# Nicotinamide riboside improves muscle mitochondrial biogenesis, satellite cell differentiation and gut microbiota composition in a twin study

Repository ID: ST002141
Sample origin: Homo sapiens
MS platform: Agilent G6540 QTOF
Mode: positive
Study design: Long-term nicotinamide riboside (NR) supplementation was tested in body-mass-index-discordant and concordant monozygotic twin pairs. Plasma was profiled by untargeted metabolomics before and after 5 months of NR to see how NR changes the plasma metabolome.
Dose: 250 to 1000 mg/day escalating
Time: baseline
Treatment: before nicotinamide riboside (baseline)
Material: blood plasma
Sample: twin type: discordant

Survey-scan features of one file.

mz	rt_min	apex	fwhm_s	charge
337.109	6.31	1.1e3	3	-
499.143	6.31	1.1e3	4	-
540.237	6.31	1.0e3	4	-
920.461	6.31	9.2e2	4	-
488.131	6.31	8.2e2	2	-
156.114	6.31	5.6e2	12	-
205.120	6.31	4.5e2	4	-
474.305	6.31	3.8e2	2	-
175.082	6.32	1.4e3	2	-
196.144	6.32	6.4e2	4	-
210.160	6.34	6.8e2	9	-
272.233	6.34	4.9e2	6	-
266.223	6.34	4.9e2	6	-
141.065	6.34	4.6e2	8	-
416.144	6.34	4.1e2	4	-
309.986	6.35	5.8e2	6	-
377.972	6.35	4.8e2	4	-
152.118	6.35	4.6e2	10	-
212.142	6.36	7.5e2	17	-
453.398	6.38	4.7e2	23	-
707.487	6.38	4.0e2	8	-
170.128	6.39	6.9e2	3	-
225.132	6.39	5.8e2	7	-
390.982	6.40	6.7e2	3	-
493.088	6.40	4.0e2	10	-
208.135	6.41	5.6e2	13	-
478.062	6.42	1.7e3	3	-
158.153	6.42	8.0e2	9	-
468.089	6.42	6.4e2	7	-
480.186	6.43	2.4e3	3	-
1061.016	6.43	2.4e3	7	1
1406.022	6.43	1.5e3	6	-
87.055	6.43	1.4e3	3	-
363.310	6.43	4.7e2	5	-
712.009	6.43	4.4e2	5	-
150.076	6.44	1.4e3	3	-
1436.956	6.44	1.3e3	5	1
730.980	6.44	5.2e2	6	-
789.990	6.44	5.1e2	5	-
1090.953	6.44	4.2e2	5	-
788.951	6.44	3.8e2	11	-
1078.991	6.44	3.8e2	4	1
160.060	6.45	2.3e3	4	-
1036.029	6.45	1.5e3	6	-
1059.006	6.45	1.4e3	7	-
1383.035	6.45	1.3e3	4	1
1405.016	6.45	9.2e2	5	-
344.013	6.45	8.9e2	7	-
1092.956	6.45	8.1e2	5	1
1435.960	6.45	7.9e2	6	-
370.002	6.45	7.7e2	16	-
235.092	6.45	5.9e2	5	-
1080.992	6.45	5.4e2	8	-
303.027	6.45	5.4e2	4	-
1434.953	6.45	4.5e2	4	-
425.365	6.45	4.4e2	13	-
1427.000	6.45	4.3e2	6	-
887.511	6.45	4.2e2	5	-
746.944	6.45	4.0e2	5	-
1460.944	6.45	3.9e2	7	-
345.021	6.46	2.1e3	7	-
487.946	6.46	1.3e3	16	-
1407.024	6.46	9.5e2	7	1
1382.037	6.46	6.7e2	3	-
226.158	6.46	6.3e2	3	-
703.519	6.46	5.8e2	4	-
1035.030	6.46	5.2e2	6	-
72.080	6.46	4.0e2	4	-
1381.031	6.46	3.9e2	3	-
691.019	6.47	2.5e3	7	-
218.114	6.47	1.9e3	2	-
690.024	6.47	1.2e3	6	-
382.993	6.47	7.2e2	5	-
201.087	6.47	7.0e2	2	-
1439.969	6.47	6.6e2	4	-
162.075	6.47	6.3e2	9	-
1058.009	6.47	5.6e2	7	-
1075.982	6.47	4.9e2	7	1
639.105	6.47	3.9e2	5	-
713.004	6.48	9.2e2	9	-
1081.992	6.48	7.9e2	11	-
1091.945	6.48	7.6e2	6	-
203.064	6.48	5.7e2	9	-
367.991	6.49	1.9e3	18	-
712.997	6.49	8.5e2	12	-
510.195	6.49	7.4e2	4	-
146.081	6.49	5.4e2	15	-
232.015	6.49	5.4e2	9	-
786.954	6.49	5.0e2	9	-
152.117	6.49	4.9e2	10	-
208.131	6.49	4.9e2	7	-
243.206	6.49	4.0e2	10	-
735.982	6.50	9.6e2	7	-
302.020	6.50	8.6e2	8	-
199.129	6.50	7.2e2	4	-
180.087	6.50	6.3e2	10	-
141.066	6.50	6.0e2	12	-
717.014	6.50	5.2e2	4	-
729.968	6.50	4.9e2	6	-
1429.006	6.50	4.7e2	7	-
223.217	6.50	4.1e2	9	-
737.987	6.50	4.0e2	7	-
787.951	6.51	8.2e2	8	-
312.328	6.51	5.8e2	11	-
266.223	6.51	5.6e2	9	-
516.103	6.51	5.0e2	7	-
111.091	6.51	4.4e2	10	-
809.931	6.51	4.3e2	13	-
381.983	6.52	7.1e2	10	-
172.098	6.52	6.9e2	6	-
227.176	6.52	6.8e2	7	-
600.468	6.52	6.7e2	10	-
363.312	6.52	6.0e2	6	-
351.328	6.52	4.3e2	25	-
757.963	6.52	4.0e2	9	-
736.989	6.53	1.2e3	14	-
1082.999	6.53	6.0e2	12	-
468.091	6.53	4.8e2	12	-
493.063	6.54	1.5e3	2	-
868.122	6.54	8.3e2	2	-
889.097	6.54	7.4e2	2	-
839.073	6.54	7.3e2	3	-
220.067	6.54	6.9e2	3	-
84.044	6.54	6.1e2	2	-
102.054	6.54	5.1e2	3	-
521.104	6.55	1.8e3	2	-
113.071	6.55	1.8e3	2	-
544.094	6.55	1.6e3	3	-
435.321	6.55	7.3e2	21	-
515.046	6.55	6.8e2	2	-
316.319	6.55	4.5e2	18	-
130.096	6.55	4.0e2	6	-
116.071	6.56	1.3e3	4	-
543.084	6.56	9.3e2	3	-
70.065	6.56	8.3e2	3	-
115.086	6.56	6.9e2	7	-
333.300	6.56	4.5e2	5	-
226.182	6.57	4.9e2	11	-
164.092	6.58	1.4e3	2	-
390.981	6.58	1.1e3	8	-
168.123	6.58	5.1e2	15	-
139.123	6.59	1.1e3	5	-
311.313	6.59	4.7e2	18	-
549.792	6.59	4.1e2	3	-
381.984	6.60	6.9e2	4	-
123.055	6.60	5.0e2	13	-
124.039	6.60	4.1e2	7	-
336.323	6.61	7.8e2	7	-
389.973	6.61	6.8e2	13	-
365.106	6.61	5.9e2	8	-
336.319	6.62	6.7e2	9	-
272.233	6.62	6.2e2	7	-
162.111	6.62	5.3e2	7	-
282.279	6.62	5.1e2	18	-
273.256	6.62	4.5e2	6	-
377.324	6.63	6.1e2	8	-
156.113	6.63	5.4e2	14	-
440.382	6.63	4.4e2	4	-
709.512	6.63	3.9e2	23	-
563.331	6.64	2.1e3	3	2
512.415	6.64	1.0e3	23	-
439.382	6.64	6.9e2	6	-
157.061	6.65	6.2e2	6	-
279.159	6.65	5.3e2	12	-
181.133	6.65	4.5e2	19	-
152.119	6.65	4.3e2	7	-
209.137	6.65	4.1e2	6	-
425.366	6.65	4.0e2	7	-
111.056	6.65	4.0e2	9	-
122.054	6.66	1.1e3	7	-
199.132	6.66	7.5e2	15	-
145.985	6.66	6.4e2	4	-
237.232	6.66	4.2e2	16	-
166.122	6.66	3.9e2	4	-
226.160	6.67	8.0e2	22	-
538.537	6.67	5.8e2	6	-
276.196	6.68	7.9e2	20	-
266.223	6.68	4.8e2	10	-
243.204	6.68	4.0e2	7	-
222.113	6.69	1.0e3	8	-
527.433	6.69	5.5e2	37	-
162.125	6.69	4.8e2	5	-
746.959	6.69	4.6e2	16	-
724.979	6.69	4.5e2	11	-
419.999	6.70	7.3e2	16	-
112.039	6.70	6.9e2	5	-
277.200	6.70	4.6e2	3	-
141.958	6.70	4.2e2	12	-
478.172	6.71	2.3e3	3	-
500.153	6.71	1.9e3	3	1
109.076	6.71	7.3e2	18	-
692.013	6.71	4.7e2	6	-
104.071	6.72	1.5e3	37	-
708.505	6.72	6.7e2	21	-
145.075	6.72	5.3e2	6	-
111.091	6.72	3.8e2	5	-
189.087	6.73	8.2e2	5	-
227.171	6.73	8.0e2	15	-
563.091	6.73	7.0e2	3	-
237.234	6.73	5.8e2	5	-
595.043	6.73	5.2e2	3	-
322.287	6.73	5.0e2	16	-
584.473	6.74	6.3e2	37	-
261.046	6.74	5.5e2	3	-
416.145	6.74	4.7e2	6	-
165.110	6.74	4.2e2	5	-
279.157	6.74	4.2e2	7	-
208.133	6.75	5.1e2	4	-
384.399	6.75	4.6e2	4	-
395.356	6.76	7.4e2	31	-
227.175	6.76	6.7e2	17	-
675.675	6.76	5.6e2	16	-
226.156	6.76	4.9e2	9	-
398.978	6.76	4.1e2	4	-
212.174	6.77	3.9e2	5	-
454.372	6.77	3.9e2	8	-
336.318	6.78	6.5e2	6	-
389.973	6.78	5.0e2	12	-
707.491	6.78	4.6e2	43	-
381.984	6.78	3.9e2	4	-
428.341	6.79	8.1e2	5	-
513.419	6.79	5.2e2	9	-
184.144	6.79	4.8e2	8	-
565.566	6.81	6.3e2	15	-
123.085	6.82	1.6e3	31	-
182.985	6.82	6.7e2	24	-
176.104	6.82	3.9e2	7	-
205.080	6.83	9.9e2	4	-
212.143	6.83	9.5e2	8	-
471.770	6.83	4.6e2	3	-
385.349	6.83	3.9e2	7	-
338.182	6.85	2.3e3	2	-
436.338	6.85	1.0e3	12	-
223.990	6.85	5.9e2	26	-
384.397	6.85	4.3e2	6	-
341.901	6.85	3.8e2	5	-
615.483	6.85	3.8e2	13	-
175.144	6.86	2.3e3	3	-
416.262	6.86	2.0e3	2	-
199.130	6.86	7.5e2	2	-
312.325	6.86	4.2e2	9	-
244.190	6.87	8.8e2	15	-
468.963	6.87	5.0e2	6	-
187.071	6.87	4.4e2	4	-
357.249	6.88	4.8e2	4	-
242.220	6.88	4.1e2	4	-
172.956	6.90	7.4e2	4	-
125.986	6.90	6.7e2	4	-
145.076	6.90	5.8e2	10	-
683.886	6.91	1.5e3	4	2
531.290	6.92	2.4e3	7	-
225.131	6.92	7.8e2	12	-
203.064	6.92	4.8e2	11	-
336.318	6.94	5.9e2	14	-
243.287	6.94	5.7e2	10	-
209.137	6.94	4.1e2	7	-
480.186	6.94	4.0e2	2	-
424.362	6.95	9.2e2	13	-
199.128	6.95	6.8e2	20	-
469.392	6.95	5.5e2	18	-
199.131	6.96	5.9e2	7	-
1060.571	6.97	3.9e2	3	-
497.423	6.97	3.8e2	24	-
285.298	6.97	3.8e2	10	-
502.085	6.98	8.7e2	4	-
387.048	6.98	4.9e2	2	-
312.362	6.98	4.9e2	8	-
83.060	6.98	4.1e2	7	-
365.064	6.99	8.4e2	3	-
226.158	6.99	7.6e2	4	-
375.064	6.99	5.0e2	4	-
312.327	6.99	4.4e2	4	-
272.234	6.99	4.1e2	9	-
114.065	7.00	3.9e2	4	-
200.041	7.01	1.9e3	4	-
256.001	7.01	5.0e2	6	-
524.066	7.01	4.7e2	7	-
259.024	7.01	4.6e2	6	-
333.300	7.01	4.2e2	8	-
111.055	7.02	6.5e2	7	-
123.055	7.03	5.1e2	10	-
351.330	7.04	5.0e2	11	-
428.336	7.05	6.0e2	59	-
413.265	7.06	5.8e2	19	-
226.179	7.06	5.4e2	12	-
384.398	7.06	4.1e2	6	-
172.956	7.07	4.9e2	6	-
364.341	7.08	9.4e2	9	-
139.049	7.08	5.2e2	6	-
284.295	7.09	1.2e3	46	-
658.508	7.09	5.8e2	4	-
336.323	7.09	4.8e2	6	-
710.393	7.09	4.1e2	3	-
356.198	7.10	1.2e3	2	-
355.704	7.10	1.0e3	3	-
230.175	7.10	4.3e2	6	-
250.179	7.10	4.0e2	4	-
355.860	7.11	8.4e2	7	-
312.325	7.12	6.3e2	7	-
316.319	7.12	4.0e2	6	-
195.186	7.13	5.5e2	17	-
395.353	7.13	4.7e2	5	-
197.101	7.14	2.3e3	3	-
349.231	7.14	2.3e3	2	-
158.092	7.14	6.0e2	4	-
210.160	7.14	5.5e2	5	-
521.128	7.14	5.3e2	4	-
628.496	7.14	5.2e2	8	-
272.172	7.14	4.7e2	6	-
116.070	7.15	1.2e3	5	-
130.098	7.15	9.5e2	4	-
208.134	7.16	6.3e2	19	-
62.929	7.16	5.3e2	4	-
186.980	7.16	5.3e2	6	-
142.097	7.18	8.7e2	2	-
184.985	7.19	9.8e2	14	-
394.168	7.19	6.9e2	4	-
311.313	7.19	5.0e2	30	-
437.344	7.19	4.4e2	3	-
90.935	7.19	4.3e2	17	-
225.131	7.20	6.0e2	16	-
174.955	7.20	4.8e2	14	-
336.314	7.20	4.6e2	7	-
428.383	7.20	4.4e2	9	-
483.408	7.21	6.7e2	16	-
145.076	7.21	4.3e2	10	-
393.289	7.21	4.2e2	5	-
378.324	7.21	4.0e2	8	-
709.512	7.22	4.2e2	6	-
308.294	7.23	8.1e2	6	-
226.159	7.24	7.4e2	6	-
147.077	7.25	4.1e2	5	-
282.278	7.26	4.5e2	4	-
272.233	7.26	4.2e2	8	-
243.288	7.27	5.6e2	36	-
129.102	7.28	9.8e2	4	-
336.323	7.28	6.1e2	5	-
377.327	7.28	5.6e2	13	-
84.080	7.29	1.4e3	2	-
104.071	7.29	1.3e3	16	-
347.137	7.29	1.0e3	3	-
336.320	7.29	7.0e2	16	-
170.092	7.29	6.4e2	6	-
231.065	7.29	6.0e2	2	-
279.159	7.29	5.2e2	10	-
239.150	7.29	4.7e2	18	-
213.196	7.30	4.2e2	4	-
255.156	7.31	6.0e2	6	-
133.075	7.31	4.0e2	12	-
395.355	7.32	5.2e2	21	-
565.559	7.33	3.8e2	9	-
227.176	7.34	5.4e2	4	-
316.321	7.34	4.5e2	20	-
184.144	7.34	4.0e2	6	-
233.020	7.35	7.8e2	3	-
199.128	7.35	6.2e2	7	-
483.404	7.35	4.0e2	4	-
226.159	7.36	7.5e2	11	-
413.266	7.36	4.9e2	13	-
145.076	7.37	7.5e2	7	-
439.381	7.37	5.8e2	16	-
266.223	7.37	5.8e2	7	-
541.449	7.37	4.7e2	7	-
141.959	7.38	1.6e3	9	-
222.113	7.38	8.4e2	13	-
172.956	7.38	8.1e2	15	-
157.133	7.38	4.5e2	4	-
428.383	7.38	3.8e2	4	-
282.276	7.38	3.8e2	5	-
182.985	7.39	2.2e3	11	-
496.421	7.39	8.5e2	31	-
112.039	7.39	5.3e2	15	-
97.969	7.39	3.9e2	5	-
483.410	7.41	6.1e2	5	-
312.325	7.41	5.2e2	8	-
435.321	7.42	8.2e2	27	-
565.566	7.42	5.7e2	12	-
364.344	7.42	5.3e2	4	-
184.987	7.42	5.3e2	10	-
497.420	7.42	4.0e2	13	-
557.441	7.42	3.9e2	8	-
174.953	7.43	5.9e2	7	-
311.313	7.43	5.7e2	13	-
223.992	7.43	4.1e2	3	-
538.539	7.43	4.0e2	21	-
571.461	7.45	4.4e2	20	-
279.157	7.46	5.2e2	7	-
64.016	7.47	1.4e3	30	-
333.300	7.47	5.4e2	7	-
537.536	7.49	9.5e2	3	-
157.171	7.49	4.3e2	7	-
675.675	7.49	3.9e2	37	-
195.185	7.51	6.1e2	14	-
229.198	7.51	5.3e2	16	-
384.347	7.52	1.2e3	6	-
114.091	7.53	4.1e2	10	-
181.989	7.55	7.1e2	5	-
225.131	7.55	6.1e2	3	-
355.011	7.56	1.6e3	3	-
357.008	7.56	8.5e2	3	-
